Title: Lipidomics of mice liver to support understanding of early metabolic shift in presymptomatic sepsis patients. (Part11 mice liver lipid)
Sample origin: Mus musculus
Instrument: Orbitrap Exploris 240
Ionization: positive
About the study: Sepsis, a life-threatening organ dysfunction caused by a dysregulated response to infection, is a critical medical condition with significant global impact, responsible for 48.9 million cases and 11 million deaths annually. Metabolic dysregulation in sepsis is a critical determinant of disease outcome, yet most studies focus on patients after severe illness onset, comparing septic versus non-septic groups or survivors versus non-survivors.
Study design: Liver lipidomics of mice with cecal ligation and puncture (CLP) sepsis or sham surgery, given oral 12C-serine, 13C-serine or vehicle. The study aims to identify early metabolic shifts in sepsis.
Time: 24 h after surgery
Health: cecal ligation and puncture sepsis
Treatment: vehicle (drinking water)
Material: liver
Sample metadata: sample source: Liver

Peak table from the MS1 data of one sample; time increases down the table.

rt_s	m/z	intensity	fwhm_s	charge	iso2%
836	598.452	1.8e5	10	-	-
836	639.660	1.8e5	16	-	-
836	418.880	1.7e5	13	-	-
836	285.009	1.6e5	3	-	-
836	522.598	1.5e5	11	-	-
836	685.436	1.2e6	29	-	-
836	1190.313	1.0e6	4	1	89
836	203.086	1.0e6	3	-	-
836	1135.255	9.7e5	5	1	67
836	724.535	3.8e5	37	-	-
836	702.413	3.6e5	17	-	-
836	299.062	3.6e5	5	-	-
836	1368.261	3.2e5	5	-	-
836	1172.304	3.0e5	3	-	-
836	227.449	2.7e5	4	-	-
836	470.369	2.3e5	24	-	-
836	1176.291	2.2e5	6	1	-
836	744.452	2.2e5	8	-	-
836	720.536	2.1e5	10	-	-
836	728.496	1.9e5	21	-	-
836	818.598	1.7e5	8	-	-
837	1328.226	1.1e6	9	1	61
837	269.226	1.1e6	5	-	-
837	1134.253	8.0e5	4	-	-
837	823.667	5.8e5	5	1	-
837	359.028	3.7e5	5	-	-
837	745.547	3.6e5	5	-	-
837	270.230	3.5e5	3	-	-
837	610.184	3.1e5	49	-	-
837	537.535	2.4e5	37	-	-
837	432.280	2.4e5	11	-	-
837	388.254	2.2e5	16	-	-
837	424.363	2.0e5	30	-	-
837	691.507	1.8e5	10	-	-
838	665.461	3.4e5	55	-	-
838	283.175	2.3e5	9	-	-
838	564.644	1.3e6	4	1	-
838	1238.176	1.2e6	4	-	-
838	828.650	1.2e6	3	1	20
838	833.606	8.7e5	4	1	39
838	1326.227	6.7e5	9	1	-
838	686.440	6.0e5	30	1	-
838	701.409	5.7e5	23	-	-
838	819.224	4.8e5	4	1	49
838	818.226	4.7e5	4	-	-
838	849.580	3.5e5	3	1	-
838	856.682	3.3e5	3	1	-
838	522.443	3.0e5	4	-	-
838	1067.349	2.5e5	3	-	-
838	350.892	2.1e5	17	-	-
838	998.289	1.9e5	3	1	-
839	1057.277	1.4e6	3	1	70
839	1056.277	1.3e6	3	-	-
839	1068.366	6.4e5	4	1	80
839	1387.194	5.7e5	5	1	-
839	1083.365	5.0e5	3	1	-
839	1114.341	4.5e5	3	1	50
839	1081.362	4.3e5	3	1	-
839	569.433	4.3e5	22	-	-
839	884.712	4.1e5	4	1	-
839	1112.338	3.9e5	3	1	-
839	1390.191	3.1e5	5	-	-
839	984.294	2.0e5	3	-	-
839	611.185	1.5e5	13	-	-
839	476.307	1.4e5	13	-	-
840	664.587	1.4e6	4	1	13
840	685.516	7.6e5	4	1	20
840	692.618	2.1e5	3	-	-
840	706.635	1.5e5	3	-	-
840	817.608	1.5e5	6	-	-
840	753.062	1.3e5	12	-	-
840	701.192	1.3e5	11	-	-
840	860.326	7.8e5	4	-	-
840	861.327	7.3e5	3	1	40
840	1324.322	2.2e5	12	-	-
840	631.527	1.9e5	3	-	-
841	1140.733	3.3e5	3	1	41
842	1204.239	7.8e5	4	1	-
842	1103.319	3.6e5	4	1	95
842	676.588	3.5e5	3	-	-
842	644.595	3.1e5	4	1	-
842	681.542	3.0e5	3	1	-
842	697.517	1.9e5	4	-	-
842	1199.139	1.9e5	4	1	-
842	1117.334	1.9e5	7	1	67
842	1067.644	1.9e5	3	1	-
842	1217.236	1.8e5	4	-	-
842	1203.225	1.6e5	3	-	-
842	1135.347	1.3e5	3	-	-
842	1076.286	1.2e6	5	-	-
842	1130.349	8.0e5	5	1	93
842	593.598	6.4e5	5	1	-
842	622.614	5.5e5	3	1	-
842	666.687	5.4e5	5	1	-
842	1078.284	4.5e5	5	1	-
842	1218.253	4.4e5	5	1	-
842	802.668	4.3e5	5	1	21
842	1080.238	2.8e5	3	1	65
842	1097.216	2.3e5	4	1	-
842	615.580	2.2e5	4	1	-
842	1095.217	2.0e5	4	1	-
842	1079.240	1.8e5	4	-	-
842	1198.140	1.4e5	5	-	-
842	652.672	1.2e5	5	-	-
844	966.227	1.8e5	3	1	93
844	587.423	2.2e5	5	-	-
844	677.548	1.5e5	3	-	-
845	269.226	1.4e6	5	1	-
845	548.460	5.4e5	4	1	-
845	688.622	1.5e5	5	1	-
846	707.702	7.7e5	4	1	-
846	1144.273	6.5e5	4	1	84
846	616.604	5.3e5	4	1	-
846	1158.283	3.6e5	4	1	96
846	672.567	3.2e5	3	1	-
846	670.611	2.7e5	6	1	-
846	758.606	2.3e5	4	1	-
846	666.641	1.8e5	6	1	-
846	760.222	1.6e5	9	-	-
846	782.578	1.3e5	4	-	-
847	1172.305	1.3e6	4	1	-
847	648.629	4.5e5	6	1	-
847	1382.290	3.6e5	10	-	-
847	1206.304	3.2e5	3	1	-
847	1192.316	2.5e5	5	1	36
847	1190.311	1.9e5	4	-	-
847	1263.358	1.9e5	3	1	-
847	1252.228	1.5e5	5	-	-
847	1157.269	1.4e5	5	-	-
848	630.580	5.3e5	4	1	-
848	608.598	5.0e5	4	1	-
848	1385.289	3.7e5	22	-	-
848	1135.253	3.1e5	5	1	73
848	1134.254	2.6e5	5	-	-
848	681.688	1.9e5	3	-	-
848	590.587	1.8e5	4	-	-
848	1038.337	1.3e5	3	-	-
849	1232.273	1.4e6	4	-	-
849	695.559	2.5e5	3	-	-
849	690.603	2.3e5	3	1	-
849	657.544	2.2e5	3	-	-
849	820.663	2.0e5	3	1	-
849	798.681	1.7e5	3	1	-
849	711.530	1.7e5	4	-	-
849	669.543	1.4e5	3	-	-
850	888.303	2.7e5	3	-	-
850	889.303	2.5e5	3	1	-
851	1224.302	2.9e5	7	1	-
851	528.411	2.5e5	145	-	-
851	626.235	1.7e5	29	-	-
851	816.299	5.7e5	3	1	-
851	1140.733	4.6e5	3	1	-
851	1384.289	4.6e5	39	-	-
851	1067.644	3.5e5	3	1	-
851	772.621	2.2e5	4	-	-
851	297.082	1.5e5	9	-	-
851	566.570	1.3e5	27	-	-
852	1335.391	8.5e5	5	-	-
852	749.548	8.2e5	4	1	-
852	1316.295	7.8e5	4	1	87
852	1321.379	7.6e5	3	-	-
852	634.613	7.1e5	4	1	-
852	203.086	6.5e5	4	-	-
852	1296.564	6.2e5	3	-	-
852	765.522	6.0e5	4	1	-
852	1295.164	5.7e5	3	1	-
852	1261.329	5.2e5	3	-	-
852	1315.293	4.9e5	4	-	-
852	371.101	3.2e5	11	-	-
852	686.202	2.4e5	16	-	-
852	759.568	2.2e5	9	-	-
852	758.259	2.2e5	5	-	-
852	796.581	2.2e5	7	-	-
852	616.463	2.1e5	72	-	-
852	584.473	2.0e5	27	-	-
852	760.463	1.9e5	47	-	-
852	716.437	1.9e5	36	-	-
852	332.331	1.7e5	24	-	-
852	740.640	1.5e5	11	-	-
852	394.353	1.5e5	34	-	-
852	521.328	1.4e5	15	-	-
852	346.009	1.3e5	33	-	-
852	623.804	1.3e5	8	-	-
852	644.494	1.3e5	27	-	-
853	744.592	1.0e6	4	1	17
853	781.582	2.6e5	9	2	-
853	905.667	2.1e5	7	-	-
853	408.368	1.9e5	14	-	-
853	682.486	1.8e5	17	-	-
853	527.436	1.5e5	14	-	-
853	565.354	1.4e5	9	-	-
853	837.681	1.0e6	5	1	-
853	745.549	2.7e5	9	-	-
853	1280.365	2.4e5	8	1	-
853	844.678	2.1e5	5	-	-
853	922.771	1.7e5	17	-	-
853	299.062	1.5e5	3	-	-
853	223.064	1.5e5	23	-	-
853	964.780	1.4e5	18	-	-
853	869.144	1.4e5	5	-	-
853	377.326	1.3e5	22	-	-
854	610.626	3.2e5	13	1	-
854	269.227	2.5e5	6	-	-
854	839.624	1.9e5	13	2	-
854	753.057	1.6e5	9	-	-
854	740.221	1.5e5	23	-	-
855	670.635	6.2e5	4	-	-
855	341.305	4.5e5	3	-	-
855	597.545	4.4e5	5	1	-
855	1232.040	3.9e5	3	1	-
855	755.501	3.2e5	4	1	-
855	704.506	3.0e5	4	-	-
855	804.489	2.2e5	12	-	-
855	656.620	1.5e6	4	1	12
855	642.604	1.3e6	4	1	-
855	687.514	8.6e5	4	1	-
855	681.497	6.5e5	3	-	-
855	313.274	4.0e5	3	-	-
855	749.484	4.0e5	4	1	-
855	677.486	3.8e5	5	1	41
855	750.408	2.9e5	5	1	53
855	817.471	2.4e5	3	-	-
855	1388.193	1.4e5	7	-	-
856	951.804	1.8e5	11	-	-
856	761.462	1.3e5	4	-	-
857	1242.081	3.2e5	3	1	-
857	1057.276	1.5e6	5	1	57
857	1056.275	1.2e6	5	-	-
857	640.588	1.1e6	4	1	-
857	661.518	5.7e5	3	1	-
857	1112.339	2.9e5	3	1	-
857	1176.303	1.7e5	7	-	-
857	682.635	1.6e5	5	-	-
857	668.618	1.6e5	5	-	-
857	662.833	1.6e5	7	-	-
857	868.644	1.4e5	10	-	-
858	645.543	1.3e6	4	1	9
858	1170.417	1.2e6	4	-	-
858	1142.381	6.3e5	3	1	91
858	721.596	6.1e5	4	1	-
858	1156.384	5.6e5	4	1	79
858	1155.380	4.3e5	4	-	-
858	716.640	2.7e5	5	1	-
858	690.603	2.5e5	3	-	-
858	720.874	2.0e5	19	-	-
858	598.453	1.6e5	5	-	-
859	671.559	3.3e5	5	1	-
859	695.559	2.7e5	3	-	-
859	666.604	2.7e5	6	1	-
859	778.584	2.1e5	17	-	-
859	694.521	1.5e5	24	-	-
859	1130.293	7.6e5	3	1	109
859	1187.358	3.2e5	5	1	-
859	1190.362	1.6e5	3	-	-
859	760.223	1.4e5	22	-	-
860	785.620	3.0e5	5	-	-
860	1186.357	2.6e5	3	-	-
860	724.041	1.2e5	24	-	-
861	770.608	5.2e5	4	1	-
861	774.357	4.2e5	3	-	-
861	739.887	1.6e5	9	-	-
861	1144.272	1.5e5	9	1	-
861	690.501	1.4e5	16	-	-
861	1397.171	4.3e5	3	1	62
861	660.489	1.6e5	15	-	-
861	730.573	1.5e5	5	-	-
861	833.242	1.4e5	3	-	-
861	702.536	1.4e5	9	-	-
861	1006.864	1.2e5	9	-	-
862	693.688	1.1e6	4	1	-
862	749.749	5.4e5	3	1	-
862	738.598	5.3e5	3	1	-
862	732.581	4.6e5	3	1	-
862	772.274	4.3e5	4	1	50
862	870.696	4.1e5	5	1	-
862	625.237	2.7e5	45	-	-
862	681.484	2.0e5	61	-	-
862	629.550	1.9e5	7	-	-
862	908.551	1.8e5	9	-	-
862	856.636	1.8e5	5	-	-
862	245.100	1.8e5	20	-	-
862	955.758	1.5e5	10	-	-
862	700.254	1.5e5	22	-	-
862	755.588	1.3e5	3	-	-
863	706.682	7.5e5	4	-	-
863	735.733	4.9e5	4	1	-
863	1296.258	4.7e5	3	1	38
863	1383.290	3.9e5	28	-	-
863	692.666	3.8e5	3	-	-
863	759.226	2.0e5	35	-	-
863	800.568	2.0e5	3	-	-
863	817.607	1.8e5	7	-	-
863	806.582	1.8e5	8	-	-
863	712.644	1.7e5	9	1	-
863	643.484	1.7e5	19	-	-
863	662.497	1.6e5	5	-	-
863	672.411	1.6e5	16	-	-
863	733.545	1.3e5	18	-	-
863	1292.218	6.7e5	3	1	-
863	656.582	3.1e5	17	1	-
863	894.243	2.2e5	4	1	-
863	772.569	1.8e5	5	-	-
863	784.666	1.6e5	10	1	-
863	684.614	1.4e5	18	-	-
863	1479.243	1.4e5	16	-	-
863	698.630	1.3e5	9	-	-
864	660.569	5.8e5	5	1	-
864	681.689	3.6e5	4	1	-
864	892.243	3.6e5	3	-	-
864	812.697	2.9e5	4	1	-
864	834.680	2.7e5	4	1	-
864	811.103	1.6e5	15	-	-
864	1387.286	1.4e5	15	-	-
864	565.354	1.3e5	22	-	-
865	934.344	7.2e5	4	1	73
865	671.559	2.1e5	3	-	-
865	1262.355	1.6e5	8	1	-
865	661.538	1.6e5	9	-	-
866	1266.261	7.2e5	25	1	-
866	1206.294	4.6e5	5	1	-
866	906.259	3.8e5	4	1	68
867	1056.275	9.9e5	5	1	92
867	1390.312	7.3e5	4	1	86
867	569.434	4.4e5	9	-	-
867	712.578	4.0e5	5	1	-
867	1370.558	2.7e5	3	-	-
867	359.029	1.7e5	3	-	-
867	710.517	1.6e5	5	-	-
867	355.070	1.3e5	3	-	-
867	811.604	1.3e5	11	-	-
867	1477.243	1.3e5	17	1	-
867	869.146	1.3e5	10	-	-
867	1474.340	1.3e5	17	-	-
867	1410.416	1.3e6	4	1	108
867	288.922	8.6e5	93	-	-
867	1409.409	5.6e5	4	-	-
867	1389.310	4.9e5	4	-	-
867	1370.601	4.2e5	3	-	-
867	1395.397	3.8e5	4	-	-
867	1369.163	3.8e5	3	1	75
867	1370.206	3.6e5	3	-	-
867	278.893	2.5e5	52	-	-
867	1372.161	2.4e5	3	-	-
867	704.516	1.9e5	7	-	-
867	590.551	1.7e5	36	1	-
867	1333.343	1.7e5	3	1	-
867	224.956	1.6e5	26	-	-
867	304.896	1.6e5	9	-	-
867	354.285	1.5e5	47	-	-
867	1370.664	1.4e5	3	2	-
867	1332.223	1.4e5	14	-	-
867	696.627	1.4e5	4	-	-
867	459.362	1.3e5	7	-	-
867	864.526	1.3e5	6	-	-
867	701.407	1.2e5	8	-	-
868	576.535	2.6e5	41	1	-
868	602.448	1.4e5	87	-	-
869	829.717	1.3e5	9	-	-
869	570.435	1.5e5	8	-	-
872	633.543	1.3e5	3	-	-
873	563.422	5.0e5	5	1	-
873	1327.322	1.7e5	8	1	-
873	758.608	1.4e5	3	-	-
873	763.563	1.4e5	4	-	-
873	830.699	1.4e5	5	-	-
873	672.627	1.3e6	5	1	12
873	906.259	1.2e6	4	1	83
873	1323.324	6.2e5	6	1	65
873	963.322	1.8e5	3	1	-
873	688.601	1.3e5	3	-	-
873	268.219	1.3e5	7	-	-
874	723.734	4.3e5	4	1	-
874	227.180	2.2e5	4	-	-
874	547.449	2.0e5	3	-	-
874	759.898	1.4e5	7	-	-
874	213.164	9.9e5	4	1	-
874	201.164	5.4e5	4	1	-
874	1322.322	4.6e5	9	-	-
874	1071.909	3.5e5	3	1	29
875	1230.405	4.2e5	5	1	97
875	1216.399	3.6e5	3	1	105
875	890.319	3.5e5	4	1	77
875	1229.400	2.8e5	4	-	-
875	624.629	1.9e5	5	1	-
875	1357.318	1.5e5	7	-	-
875	523.451	1.5e5	5	-	-
875	646.611	1.4e5	4	-	-
875	475.415	1.3e5	24	-	-
877	1206.302	7.4e5	5	1	78
877	1204.313	4.2e5	3	1	-
877	1262.365	3.1e5	5	1	93
877	550.475	2.7e5	4	1	-
877	662.645	2.7e5	5	1	-
877	684.627	2.6e5	4	1	-
877	1261.378	2.0e5	3	-	-
877	1260.375	1.4e5	3	-	-
877	778.916	1.3e5	23	-	-
879	636.629	1.3e6	5	1	9
879	709.718	4.0e5	5	1	16
879	695.704	1.3e5	3	-	-
